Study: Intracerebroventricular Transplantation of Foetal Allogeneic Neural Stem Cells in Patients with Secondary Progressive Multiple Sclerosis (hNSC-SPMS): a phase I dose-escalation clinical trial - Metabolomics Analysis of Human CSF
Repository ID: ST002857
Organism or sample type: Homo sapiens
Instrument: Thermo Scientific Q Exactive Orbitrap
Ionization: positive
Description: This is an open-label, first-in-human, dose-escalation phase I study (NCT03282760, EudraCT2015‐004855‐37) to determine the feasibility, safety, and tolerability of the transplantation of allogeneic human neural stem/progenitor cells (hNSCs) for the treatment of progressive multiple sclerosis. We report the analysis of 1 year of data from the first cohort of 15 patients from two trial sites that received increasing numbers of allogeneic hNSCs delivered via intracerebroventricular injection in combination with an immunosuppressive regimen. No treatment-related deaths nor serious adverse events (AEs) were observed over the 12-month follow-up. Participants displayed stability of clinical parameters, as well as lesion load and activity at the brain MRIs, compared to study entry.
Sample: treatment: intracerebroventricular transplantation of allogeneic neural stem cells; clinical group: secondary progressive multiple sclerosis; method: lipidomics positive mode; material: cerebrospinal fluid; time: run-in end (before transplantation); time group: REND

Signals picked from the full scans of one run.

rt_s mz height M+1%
8 329.1269 1.7e4 -
12 508.7962 2.9e5 -
12 564.5848 2.7e5 -
12 796.6181 2.6e5 -
12 714.6139 2.6e5 -
12 876.6234 2.6e5 -
12 392.8785 1.9e5 -
13 434.7784 2.1e5 -
13 420.7437 2.1e5 -
14 442.7912 2.9e5 -
14 584.7496 2.8e5 -
14 478.7025 2.2e5 -
14 890.7992 2.0e5 -
17 331.0030 2.9e5 -
17 330.7532 2.9e5 -
17 412.7562 2.9e5 -
17 738.6587 2.8e5 -
17 448.8402 2.7e5 -
17 568.6614 2.7e5 -
17 434.8035 2.7e5 -
17 756.7104 2.6e5 -
17 532.8406 2.6e5 -
17 852.5789 2.5e5 -
17 792.6227 2.5e5 -
17 187.0578 2.3e5 -
17 498.9261 2.2e5 -
17 214.8361 2.2e5 -
17 614.8432 2.2e5 -
17 356.9676 2.1e5 -
17 416.9232 2.0e5 -
17 516.8072 2.0e5 -
17 556.8851 2.0e5 -
17 165.0135 1.9e5 -
17 636.8904 1.5e5 -
18 780.7561 2.9e5 -
18 646.7857 2.6e5 -
18 554.8881 2.5e5 -
18 506.8251 2.5e5 -
18 334.9201 2.4e5 -
18 306.9065 2.4e5 -
18 542.8486 2.3e5 -
18 576.7625 2.3e5 -
18 578.9327 2.1e5 -
18 484.8637 2.0e5 -
18 862.7599 2.0e5 -
18 600.8068 2.0e5 -
18 924.7117 1.9e5 -
18 438.7982 1.9e5 -
18 222.9722 1.9e5 -
18 376.8451 1.8e5 -
18 588.8278 1.7e5 -
18 177.0748 1.7e5 -
19 288.9802 2.9e5 -
19 152.0221 2.9e5 -
19 832.8392 2.8e5 -
19 666.7530 2.5e5 -
19 402.8866 2.4e5 -
19 528.7884 2.3e5 -
19 482.8669 2.3e5 -
19 404.8576 2.2e5 -
19 540.8513 2.1e5 -
19 642.7079 2.1e5 -
19 182.0789 2.0e5 -
19 664.7555 1.9e5 -
19 500.7497 1.9e5 -
19 217.0061 1.9e5 -
19 329.0192 1.8e5 -
20 400.8897 2.9e5 -
20 912.8452 2.9e5 -
20 389.0407 2.8e5 -
20 688.8001 2.7e5 -
20 552.9158 2.6e5 -
20 426.9306 2.5e5 -
20 770.8032 2.5e5 -
20 530.9565 2.5e5 -
20 748.7566 2.5e5 -
20 564.8955 2.5e5 -
20 602.9768 2.3e5 -
20 774.8804 2.3e5 -
20 506.9115 2.2e5 -
20 342.9309 2.1e5 -
20 286.9434 1.9e5 -
20 470.8300 1.9e5 -
22 450.9493 2.9e5 -
22 627.0213 2.8e5 -
22 616.9920 2.8e5 -
22 554.9995 2.2e5 -
22 752.9421 2.2e5 -
22 590.9374 2.0e5 -
22 698.9945 1.9e5 -
22 510.9457 1.7e5 -
22 328.9982 1.7e5 -
23 554.9168 2.9e5 -
23 231.6640 2.8e5 -
23 395.0276 2.8e5 -
23 472.9395 2.7e5 -
23 530.8986 2.7e5 -
23 228.0215 2.7e5 -
23 554.9422 2.6e5 -
23 254.9826 2.5e5 -
23 418.9885 2.5e5 -
23 726.9352 2.5e5 -
23 286.8599 2.4e5 -
23 805.0417 2.4e5 -
23 184.9773 2.2e5 -
23 322.9701 2.2e5 -
23 530.8727 2.2e5 -
23 636.9448 2.1e5 -
23 664.9975 2.1e5 -
23 634.1502 2.0e5 -
23 558.9498 1.8e5 -
23 410.7902 1.7e5 -
23 244.8708 1.7e5 -
23 392.9072 1.7e5 -
23 808.9376 1.6e5 -
24 355.0281 2.6e5 -
24 390.9364 2.5e5 -
24 341.0334 1.8e5 -
25 191.0766 2.8e5 -
25 250.1774 2.4e5 -
25 399.1773 2.0e5 -
25 441.2243 2.0e5 -
25 423.2134 1.8e5 -
25 352.9678 1.7e5 -
25 304.9620 1.6e5 -
25 415.0517 1.4e5 -
25 381.1668 1.2e5 -
25 489.2243 1.0e5 -
25 413.2657 8.7e4 -
27 286.9962 1.7e5 -
27 649.1231 1.4e5 49
27 282.2035 1.2e5 -
27 204.9932 9.8e4 -
27 427.0673 8.2e4 -
27 567.9889 6.1e4 -
28 413.0899 6.9e4 -
28 379.1304 6.0e4 -
28 507.0939 5.2e4 -
29 657.0181 2.8e5 -
29 397.2006 2.4e5 -
29 295.1172 2.0e5 -
29 739.0207 1.7e5 -
29 135.0802 1.4e5 -
29 288.0299 1.1e5 -
29 598.9767 1.1e5 -
29 516.9737 9.9e4 -
29 821.0237 8.8e4 -
29 516.3317 8.3e4 -
29 762.9820 7.6e4 -
29 490.2797 6.8e4 -
29 680.9789 6.6e4 -
29 297.0063 6.4e4 -
29 321.0854 6.2e4 -
29 903.0262 5.7e4 -
29 360.9581 5.6e4 -
29 554.3077 5.2e4 -
29 330.9565 5.0e4 -
30 476.2735 1.7e5 -
30 590.9923 1.6e5 -
30 412.0115 1.5e5 -
30 300.2892 1.2e5 -
30 419.2407 1.0e5 -
30 672.9948 1.0e5 -
30 363.9547 8.1e4 -
30 529.2906 8.0e4 -
30 844.9852 5.8e4 -
32 365.2770 5.7e4 -
32 754.9973 5.7e4 -
32 409.2557 4.4e4 -
32 273.1671 4.4e4 -
32 291.1932 3.1e4 -
33 206.0273 1.8e5 -
33 248.0045 1.6e5 19
33 353.0694 1.3e5 -
33 658.0204 7.7e4 57
33 363.1560 4.2e4 -
33 173.0783 3.6e4 -
34 508.9898 2.7e5 12
34 217.1045 1.4e5 -
34 576.0177 1.1e5 -
34 228.2684 7.9e4 -
34 198.9889 5.2e4 -
34 617.0041 5.2e4 -
34 699.0065 3.9e4 -
34 591.9950 3.1e4 -
34 527.9605 3.1e4 -
34 208.0249 3.0e4 -
34 612.1639 2.6e4 -
35 140.0680 3.3e4 -
35 442.2274 3.2e4 -
35 359.0280 2.8e4 -
35 741.0212 2.6e4 -
37 494.0149 1.7e5 -
37 241.0358 8.3e4 -
37 361.0355 7.2e4 -
37 341.0503 7.2e4 -
37 281.9517 5.7e4 -
37 457.1983 4.2e4 -
37 445.9576 3.5e4 -
38 429.0467 2.8e5 31
